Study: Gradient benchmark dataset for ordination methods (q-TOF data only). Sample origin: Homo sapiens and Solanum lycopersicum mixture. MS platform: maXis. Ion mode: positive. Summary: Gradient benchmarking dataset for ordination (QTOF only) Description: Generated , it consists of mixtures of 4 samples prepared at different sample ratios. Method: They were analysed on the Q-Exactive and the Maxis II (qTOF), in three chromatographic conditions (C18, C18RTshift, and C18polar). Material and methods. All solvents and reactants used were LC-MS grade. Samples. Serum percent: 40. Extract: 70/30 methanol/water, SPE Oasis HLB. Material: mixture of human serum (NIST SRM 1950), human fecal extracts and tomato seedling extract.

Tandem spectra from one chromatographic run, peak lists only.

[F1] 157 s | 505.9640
80.053 (3), 87.042 (13), 89.059 (48), 90.064 (4), 102.066 (14), 115.075 (3), 117.089 (7), 131.067 (5), 133.085 (100), 134.089 (6), 144.076 (7), 175.097 (6), 177.111 (51), 178.115 (3), 189.050 (4), 196.084 (4), 207.057 (4), 221.136 (11), 239.144 (4), 251.080 (7), 255.213 (5), 273.222 (5), 299.103 (4), 309.083 (5), 349.189 (4), 435.222 (4), 437.232 (3), 481.261 (3)

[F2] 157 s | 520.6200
89.058 (31), 102.066 (8), 133.084 (100), 144.077 (17), 152.057 (11), 166.090 (12), 174.071 (15), 177.112 (69), 178.114 (12), 188.105 (11), 199.092 (9), 218.098 (8), 221.140 (27), 233.067 (18), 251.078 (13), 283.175 (7), 287.144 (8), 305.155 (8), 309.187 (7), 331.173 (8), 349.185 (11), 375.205 (9), 391.188 (7), 393.207 (10), 437.236 (9), 463.253 (10), 481.264 (13)

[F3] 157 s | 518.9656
89.058 (34), 102.066 (10), 131.069 (9), 133.085 (100), 144.076 (16), 152.059 (14), 166.090 (11), 174.075 (8), 177.112 (77), 196.085 (8), 199.092 (9), 221.138 (30), 233.071 (11), 251.080 (16), 261.127 (9), 277.096 (12), 283.177 (16), 309.189 (10), 331.171 (9), 391.194 (8), 419.227 (8), 435.226 (12), 479.250 (11), 481.258 (10)

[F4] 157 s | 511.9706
89.059 (69), 102.064 (12), 124.076 (9), 133.085 (100), 134.082 (8), 135.101 (7), 144.076 (13), 166.090 (12), 177.112 (83), 178.116 (8), 189.041 (9), 207.051 (12), 221.140 (18), 243.109 (8), 277.098 (14), 287.143 (17), 305.159 (9), 349.181 (18), 367.141 (46), 368.142 (8), 393.210 (26), 419.226 (11), 437.237 (35), 481.257 (22)

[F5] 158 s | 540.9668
89.058 (23), 133.084 (73), 144.075 (37), 166.090 (23), 174.071 (14), 177.111 (71), 188.104 (19), 196.085 (14), 207.052 (14), 218.098 (15), 221.138 (24), 233.070 (13), 240.112 (14), 251.080 (25), 277.097 (23), 437.233 (12), 525.291 (14), 540.960 (100)

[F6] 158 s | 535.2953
87.044 (6), 89.058 (23), 133.084 (100), 144.073 (15), 152.059 (13), 166.087 (8), 174.075 (12), 177.112 (78), 178.117 (7), 182.056 (6), 188.104 (17), 196.086 (7), 199.093 (7), 221.137 (28), 233.068 (8), 240.110 (7), 277.091 (8), 283.174 (7), 287.143 (10), 303.140 (6), 331.172 (6), 347.167 (7), 349.189 (7), 391.194 (6), 393.208 (6), 437.236 (11), 481.262 (8), 525.295 (7)

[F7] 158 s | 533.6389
89.058 (27), 115.074 (7), 131.068 (7), 133.084 (100), 139.050 (9), 144.077 (9), 152.060 (6), 166.089 (6), 177.111 (55), 178.117 (7), 188.102 (8), 196.085 (9), 199.092 (8), 207.051 (6), 221.136 (17), 243.117 (9), 251.080 (9), 265.164 (7), 277.098 (7), 283.173 (12), 287.143 (9), 331.170 (8), 347.165 (8), 393.206 (8), 419.222 (7), 437.235 (7), 481.257 (13), 525.287 (6)

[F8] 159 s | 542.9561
89.059 (33), 102.064 (12), 110.070 (25), 133.084 (100), 144.079 (14), 156.075 (80), 166.090 (15), 177.110 (81), 199.094 (15), 221.136 (29), 251.080 (14), 287.147 (11), 305.160 (12), 337.250 (11), 349.180 (17), 391.192 (12), 393.210 (17), 419.223 (10), 435.224 (11), 437.234 (13), 481.258 (10), 492.322 (53), 510.332 (51), 525.289 (12), 528.343 (41), 540.630 (21), 540.967 (16), 541.290 (17)

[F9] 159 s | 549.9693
89.058 (18), 110.070 (7), 133.085 (100), 144.076 (27), 156.077 (17), 166.089 (18), 177.111 (60), 178.117 (7), 182.058 (7), 188.103 (10), 196.085 (8), 199.094 (7), 207.052 (7), 221.137 (15), 232.132 (7), 243.122 (8), 251.080 (11), 283.176 (8), 331.175 (7), 375.199 (8), 437.232 (8), 463.253 (7), 481.264 (7), 493.336 (7), 511.337 (11), 525.283 (12), 529.347 (8), 547.356 (22)

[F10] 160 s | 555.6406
89.057 (20), 131.067 (13), 133.084 (100), 144.075 (51), 166.089 (28), 177.112 (99), 182.058 (16), 188.102 (48), 196.085 (16), 199.091 (16), 207.052 (13), 210.115 (22), 221.139 (38), 233.067 (18), 251.078 (20), 265.163 (13), 277.096 (25), 375.203 (14), 481.264 (13), 525.287 (18), 555.637 (77)

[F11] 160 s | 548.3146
87.044 (8), 89.058 (32), 102.066 (9), 110.069 (17), 124.082 (8), 133.084 (100), 144.076 (17), 146.094 (8), 156.075 (85), 166.090 (12), 175.095 (10), 177.111 (91), 188.102 (14), 199.091 (11), 221.137 (30), 239.146 (15), 265.164 (8), 337.250 (13), 481.260 (8), 492.319 (26), 493.319 (15), 510.330 (28), 511.333 (10), 512.336 (8), 525.287 (11), 528.346 (19), 529.349 (10), 546.355 (36)

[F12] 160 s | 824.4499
89.059 (33), 113.058 (13), 117.090 (20), 133.085 (100), 134.090 (11), 155.070 (10), 166.093 (19), 175.094 (10), 177.112 (95), 188.103 (20), 199.123 (15), 219.131 (10), 221.139 (30), 243.129 (12), 245.033 (11), 262.126 (8), 283.164 (13), 284.175 (11), 309.194 (9), 349.196 (9), 420.094 (10), 435.224 (10), 533.164 (9), 657.390 (9), 709.210 (9), 821.479 (10), 821.976 (11), 822.462 (17)

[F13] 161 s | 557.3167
87.042 (6), 89.058 (34), 102.066 (15), 124.080 (15), 131.069 (7), 133.084 (100), 134.090 (6), 144.077 (21), 146.093 (11), 159.101 (6), 177.111 (54), 178.115 (6), 221.139 (14), 243.120 (5), 251.079 (6), 283.176 (5), 287.144 (7), 331.174 (6), 349.181 (6), 393.209 (19), 419.224 (6), 435.217 (9), 437.236 (15), 481.258 (9), 523.264 (6), 525.284 (16), 526.286 (5), 555.305 (5)

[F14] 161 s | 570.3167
89.059 (24), 133.085 (100), 138.032 (9), 144.077 (35), 147.038 (10), 166.090 (21), 177.112 (73), 178.114 (15), 188.101 (31), 196.083 (12), 199.095 (13), 204.074 (12), 210.116 (25), 221.140 (24), 232.130 (10), 265.164 (10), 309.187 (10), 375.194 (11), 437.235 (11), 481.259 (12), 525.293 (15), 570.311 (52)

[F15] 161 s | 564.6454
89.058 (29), 102.066 (18), 113.057 (5), 115.075 (5), 124.080 (9), 131.068 (6), 133.085 (100), 134.089 (12), 144.077 (12), 166.089 (12), 174.072 (10), 175.094 (12), 177.110 (86), 178.116 (8), 199.095 (5), 207.056 (7), 221.137 (24), 239.144 (7), 283.171 (7), 287.143 (6), 303.153 (5), 331.165 (5), 375.202 (5), 437.241 (8), 479.246 (5), 481.263 (7), 525.277 (7), 551.303 (5)

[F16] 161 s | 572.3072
89.058 (28), 102.067 (10), 124.079 (8), 131.070 (11), 133.085 (100), 134.085 (8), 138.031 (7), 144.076 (18), 146.094 (10), 166.091 (10), 177.111 (68), 188.105 (9), 190.121 (9), 221.137 (16), 243.120 (6), 283.175 (7), 309.188 (6), 349.181 (11), 375.198 (7), 391.193 (7), 393.210 (19), 437.238 (12), 481.261 (8), 525.293 (13), 569.313 (15), 570.311 (10)

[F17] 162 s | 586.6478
89.058 (33), 133.084 (100), 138.034 (11), 144.075 (41), 147.039 (10), 166.089 (27), 177.111 (83), 188.103 (31), 218.098 (10), 221.138 (24), 233.070 (16), 251.079 (12), 262.127 (13), 277.100 (13), 283.175 (23), 437.237 (11), 507.283 (11), 558.019 (24), 569.314 (18), 584.653 (41), 584.986 (51)

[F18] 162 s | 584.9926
87.041 (11), 89.058 (29), 102.067 (11), 124.083 (10), 131.068 (9), 133.085 (100), 134.091 (8), 144.076 (31), 146.092 (11), 166.089 (20), 177.110 (74), 188.102 (18), 196.090 (7), 210.115 (8), 221.138 (21), 240.112 (7), 283.175 (8), 309.190 (10), 349.181 (9), 393.209 (13), 437.232 (12), 463.248 (11), 481.261 (12), 525.290 (16), 558.022 (14), 569.317 (13), 584.985 (12)

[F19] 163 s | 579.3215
87.042 (6), 89.057 (30), 102.067 (11), 111.072 (4), 115.074 (4), 133.084 (100), 134.088 (5), 144.075 (12), 166.086 (5), 175.094 (7), 177.111 (61), 178.115 (7), 188.102 (4), 199.095 (4), 221.138 (23), 239.149 (5), 243.122 (4), 255.211 (10), 271.061 (5), 277.095 (5), 283.175 (8), 309.191 (4), 375.198 (4), 481.261 (4), 560.392 (4), 569.314 (4), 577.339 (4), 577.398 (4)

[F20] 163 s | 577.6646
80.053 (7), 87.042 (5), 89.058 (30), 102.067 (11), 111.071 (4), 113.055 (4), 117.089 (4), 124.081 (5), 131.069 (13), 133.063 (7), 133.084 (100), 146.086 (4), 155.095 (3), 159.107 (3), 166.083 (6), 175.095 (9), 177.112 (48), 178.116 (5), 207.057 (4), 221.137 (17), 239.151 (5), 255.207 (5), 271.067 (4), 283.171 (6), 339.216 (3), 393.207 (5), 435.221 (5), 436.174 (4)

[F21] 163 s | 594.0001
89.058 (35), 102.066 (8), 113.059 (5), 124.078 (6), 133.084 (100), 134.089 (6), 144.075 (9), 155.096 (6), 159.099 (5), 166.093 (11), 175.097 (5), 177.112 (71), 178.114 (13), 188.104 (8), 196.088 (7), 221.139 (18), 251.074 (6), 277.099 (5), 283.175 (9), 299.176 (14), 300.184 (8), 309.185 (6), 344.171 (7), 345.180 (28), 470.265 (42), 471.267 (8), 525.287 (5), 569.310 (6)

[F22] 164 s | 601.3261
89.056 (26), 124.080 (13), 131.068 (10), 133.084 (100), 144.079 (17), 146.095 (11), 166.090 (14), 177.112 (74), 188.102 (15), 199.095 (10), 210.113 (6), 221.138 (27), 283.177 (9), 287.151 (6), 305.161 (6), 309.191 (7), 331.173 (12), 339.223 (6), 349.180 (10), 393.205 (12), 437.234 (14), 481.255 (10), 525.289 (10), 569.314 (15), 595.329 (6), 599.332 (7), 601.334 (26)

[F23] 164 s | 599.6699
87.043 (5), 89.059 (19), 102.066 (13), 124.080 (6), 131.069 (6), 133.085 (100), 144.077 (6), 146.094 (7), 166.089 (8), 168.108 (6), 177.111 (66), 188.102 (10), 221.139 (18), 283.176 (8), 287.149 (6), 331.167 (5), 347.163 (7), 349.181 (7), 391.199 (6), 393.208 (11), 437.235 (11), 463.251 (5), 481.256 (12), 507.277 (6), 525.291 (13), 569.315 (9)

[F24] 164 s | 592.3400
87.044 (9), 89.057 (22), 102.067 (6), 111.072 (6), 113.060 (8), 117.089 (9), 124.078 (10), 131.066 (7), 133.084 (100), 134.087 (7), 139.055 (6), 144.076 (10), 146.091 (7), 177.111 (81), 178.114 (8), 199.097 (5), 221.137 (12), 239.148 (7), 299.177 (21), 300.183 (33), 301.181 (9), 331.171 (8), 343.168 (5), 344.174 (6), 345.183 (17), 349.178 (5), 470.263 (23), 481.272 (5)

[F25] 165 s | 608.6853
87.044 (11), 89.058 (46), 90.061 (6), 102.066 (7), 113.060 (7), 115.071 (7), 117.090 (7), 124.080 (7), 131.068 (6), 133.084 (100), 134.087 (6), 144.077 (7), 155.097 (4), 177.112 (38), 178.112 (4), 180.100 (24), 181.103 (5), 188.104 (7), 221.136 (12), 239.155 (5), 251.075 (5), 283.173 (5), 287.150 (5), 303.170 (7), 330.091 (8), 331.175 (5), 375.205 (6), 481.253 (5)

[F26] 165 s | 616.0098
89.058 (40), 117.090 (13), 124.082 (8), 131.068 (9), 133.085 (100), 134.088 (11), 144.075 (16), 146.093 (21), 166.086 (15), 177.112 (96), 188.102 (11), 221.139 (33), 239.152 (13), 243.123 (8), 265.164 (10), 283.175 (10), 331.169 (14), 349.182 (14), 391.201 (8), 393.208 (18), 435.221 (10), 437.233 (9), 481.273 (10), 525.288 (9), 596.335 (8), 613.337 (22), 614.351 (10), 616.010 (14)

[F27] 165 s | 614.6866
87.044 (10), 89.057 (22), 110.067 (7), 115.071 (7), 131.068 (11), 133.084 (100), 134.086 (16), 144.076 (21), 166.088 (11), 169.111 (6), 177.111 (67), 188.102 (6), 221.138 (26), 239.146 (8), 243.124 (13), 266.161 (6), 283.177 (11), 287.148 (6), 305.155 (6), 309.189 (9), 349.181 (7), 391.196 (6), 393.210 (10), 437.239 (14), 481.255 (6), 525.291 (11), 569.311 (10), 611.322 (6)

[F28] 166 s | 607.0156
87.042 (10), 89.057 (17), 102.066 (21), 117.088 (11), 124.081 (8), 131.072 (5), 133.085 (100), 134.087 (13), 144.077 (11), 155.098 (7), 177.112 (53), 178.113 (13), 180.101 (31), 221.137 (14), 239.146 (6), 246.084 (5), 283.176 (6), 303.169 (15), 320.180 (5), 330.095 (11), 339.216 (7), 358.185 (6), 391.200 (8), 482.142 (6), 483.282 (6), 490.144 (6), 525.293 (7), 569.308 (6)

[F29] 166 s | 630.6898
87.042 (9), 89.056 (22), 131.070 (10), 133.085 (100), 134.091 (16), 147.042 (10), 166.087 (8), 177.051 (9), 177.112 (57), 188.106 (12), 204.069 (9), 221.137 (16), 233.065 (10), 243.119 (8), 287.134 (7), 303.169 (8), 349.187 (8), 393.211 (10), 435.187 (7), 437.235 (10), 523.264 (8), 525.283 (15), 567.291 (8), 569.315 (8), 578.405 (7), 611.331 (8), 613.337 (10), 630.685 (8)

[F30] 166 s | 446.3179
100.071 (3), 128.069 (17), 147.117 (3), 156.101 (8), 161.131 (8), 255.210 (13), 271.205 (6), 273.220 (14), 428.316 (54), 429.319 (14), 430.331 (100), 431.336 (21)

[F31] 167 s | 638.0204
87.043 (10), 89.059 (21), 102.068 (12), 113.058 (7), 117.089 (9), 124.082 (8), 131.068 (16), 133.085 (100), 144.081 (6), 155.098 (9), 159.100 (6), 175.121 (8), 177.112 (40), 178.114 (9), 179.122 (6), 180.100 (6), 213.103 (6), 221.134 (14), 232.129 (10), 283.069 (6), 309.071 (7), 343.179 (6), 437.242 (6), 469.164 (7), 601.969 (6), 602.019 (17), 613.334 (8), 622.039 (7)

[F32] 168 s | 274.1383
88.074 (3), 105.066 (3), 115.051 (15), 116.055 (4), 117.069 (3), 123.042 (20), 133.065 (15), 134.095 (4), 143.046 (21), 147.045 (19), 151.095 (4), 152.105 (4), 161.058 (26), 169.103 (4), 171.043 (21), 184.075 (4), 189.055 (100), 190.059 (13), 191.061 (6), 203.103 (4), 256.086 (3)

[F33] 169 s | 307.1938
97.069 (5), 107.069 (7), 109.100 (7), 110.093 (14), 119.048 (5), 119.079 (6), 121.087 (7), 122.096 (96), 123.093 (7), 126.088 (6), 136.115 (11), 138.085 (5), 147.077 (6), 163.089 (7), 164.107 (19), 180.104 (11), 182.117 (100), 183.122 (12), 247.176 (24), 249.043 (5)

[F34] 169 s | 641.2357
113.059 (6), 121.067 (10), 136.075 (8), 137.062 (6), 201.056 (16), 227.073 (7), 233.060 (7), 265.081 (9), 270.114 (14), 279.103 (9), 293.080 (18), 293.180 (6), 294.085 (13), 307.097 (41), 323.094 (9), 324.098 (7), 325.108 (100), 326.109 (30), 351.085 (89), 352.094 (18), 363.097 (6), 380.116 (7), 406.154 (6), 462.194 (9), 463.189 (10), 486.154 (7), 488.158 (6), 602.021 (20)

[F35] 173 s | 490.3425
135.079 (29), 135.116 (5), 136.084 (5), 145.100 (3), 147.078 (15), 147.114 (5), 149.095 (16), 149.132 (4), 159.117 (5), 161.094 (5), 161.132 (33), 162.135 (4), 163.108 (4), 173.131 (4), 190.953 (3), 255.210 (31), 256.213 (7), 273.221 (100), 274.225 (22), 383.295 (7), 395.294 (10), 412.321 (38), 413.321 (8), 443.139 (4), 443.316 (19), 444.316 (9), 472.346 (4)

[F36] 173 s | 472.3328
95.088 (7), 107.086 (6), 123.044 (7), 123.079 (6), 133.064 (7), 135.078 (30), 135.113 (6), 136.080 (10), 147.080 (17), 147.118 (16), 149.095 (14), 153.091 (6), 159.115 (11), 161.089 (6), 161.132 (50), 164.108 (13), 164.919 (9), 173.130 (7), 255.210 (41), 273.221 (100), 274.216 (6), 281.222 (7), 305.194 (8), 383.300 (9), 412.319 (13), 443.316 (13), 444.320 (10), 458.361 (7)

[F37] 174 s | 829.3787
112.992 (3), 120.079 (6), 146.060 (5), 157.099 (4), 222.160 (3), 250.154 (100), 251.157 (12), 252.163 (6), 271.213 (6), 293.127 (7), 293.174 (3), 294.134 (3), 299.103 (4), 310.189 (8), 312.206 (5), 338.188 (14), 356.198 (6), 429.181 (4), 460.246 (4), 474.201 (7), 488.188 (4), 723.344 (7), 750.300 (3)

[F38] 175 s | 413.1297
102.092 (39), 112.076 (54), 121.100 (36), 130.040 (42), 142.938 (41), 147.040 (43), 158.027 (37), 161.133 (54), 167.071 (50), 209.077 (72), 209.945 (37), 211.031 (45), 213.160 (41), 223.089 (37), 228.107 (53), 253.198 (100), 273.038 (65), 273.220 (85), 318.100 (39), 337.205 (56), 389.001 (39), 396.317 (69)

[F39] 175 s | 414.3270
112.075 (56), 112.993 (65), 122.054 (51), 123.040 (70), 130.062 (55), 133.101 (65), 142.936 (53), 145.098 (83), 161.137 (57), 195.027 (67), 197.137 (54), 202.113 (51), 219.099 (61), 229.072 (53), 243.093 (55), 255.210 (82), 273.224 (100), 337.207 (88), 368.087 (53), 396.316 (56), 398.346 (93)

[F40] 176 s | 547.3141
299.175 (100), 300.179 (34), 301.189 (28), 422.238 (8), 423.246 (11), 424.259 (28), 425.260 (7), 426.272 (24), 427.277 (5)

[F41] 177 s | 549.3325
126.090 (3), 136.110 (3), 166.085 (5), 180.099 (3), 257.163 (4), 299.174 (24), 300.181 (17), 301.190 (100), 302.193 (21), 424.258 (85), 425.261 (23), 426.274 (84), 427.278 (20)

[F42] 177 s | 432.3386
112.074 (21), 161.131 (4), 255.209 (5), 273.222 (5), 414.336 (100), 415.339 (30), 416.342 (5)

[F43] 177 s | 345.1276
165.069 (21), 166.076 (64), 167.078 (7), 193.074 (5), 201.046 (100), 202.050 (14), 203.043 (23)

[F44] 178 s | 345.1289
165.069 (26), 166.077 (61), 167.080 (7), 193.076 (6), 201.046 (100), 202.050 (11), 203.043 (24)

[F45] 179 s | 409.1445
142.064 (9), 149.013 (9), 165.009 (26), 170.059 (41), 176.034 (18), 178.041 (14), 202.085 (9), 206.036 (100), 207.040 (11), 208.060 (87), 209.064 (10), 220.052 (68), 221.056 (11), 222.048 (18), 232.052 (17), 238.063 (49), 240.060 (16), 248.047 (24), 260.047 (26), 288.042 (17), 294.089 (29), 296.085 (10), 303.089 (13), 306.049 (8), 334.083 (52), 335.087 (9), 336.082 (13), 377.125 (21)

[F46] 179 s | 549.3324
299.175 (46), 300.182 (100), 301.185 (19), 424.259 (10), 425.266 (17), 426.270 (5)

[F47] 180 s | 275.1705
96.077 (16), 110.058 (44), 121.087 (8), 124.070 (13), 125.084 (17), 126.089 (29), 136.075 (27), 137.078 (11), 164.070 (54), 180.102 (13), 197.104 (32), 198.117 (42), 209.115 (16), 211.120 (28), 212.130 (27), 225.137 (85), 226.145 (76), 227.151 (62), 228.161 (19), 239.153 (41), 240.127 (10), 240.161 (38), 241.168 (100), 242.175 (21), 255.183 (11), 269.125 (13), 271.140 (12), 272.157 (9)

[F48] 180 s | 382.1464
182.048 (100), 183.045 (4), 184.048 (3), 194.048 (30), 195.051 (4), 250.110 (44), 251.115 (4)

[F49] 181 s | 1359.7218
173.133 (10), 175.149 (10), 187.146 (24), 191.142 (10), 191.179 (16), 201.163 (34), 203.178 (27), 235.132 (34), 245.191 (9), 247.168 (13), 391.296 (31), 409.310 (15), 419.291 (19), 435.289 (18), 437.305 (100), 438.309 (27), 439.319 (13), 451.282 (12), 453.298 (35), 454.302 (10), 455.313 (57), 456.317 (17), 465.300 (19), 471.308 (12), 481.294 (36), 483.306 (11), 499.303 (12), 953.614 (11)

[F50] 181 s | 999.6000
159.116 (12), 173.128 (17), 175.148 (19), 187.146 (60), 189.162 (22), 191.139 (16), 191.180 (27), 199.151 (14), 201.162 (50), 203.179 (26), 235.132 (53), 236.138 (18), 259.172 (16), 391.301 (48), 393.310 (14), 407.295 (18), 409.313 (20), 419.298 (25), 435.286 (34), 436.291 (12), 437.306 (100), 438.309 (28), 453.300 (29), 454.305 (12), 455.317 (25), 456.315 (13), 465.298 (14), 481.295 (33)

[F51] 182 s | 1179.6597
173.128 (17), 187.147 (38), 201.162 (39), 203.174 (18), 221.153 (14), 235.132 (20), 247.174 (21), 249.150 (14), 259.165 (16), 391.300 (38), 392.299 (14), 393.314 (15), 409.308 (34), 411.320 (14), 419.294 (30), 435.293 (21), 437.307 (100), 438.311 (29), 451.289 (14), 453.298 (75), 454.304 (21), 455.311 (71), 456.320 (25), 457.328 (14), 471.312 (26), 481.296 (45), 483.306 (19), 499.304 (25)
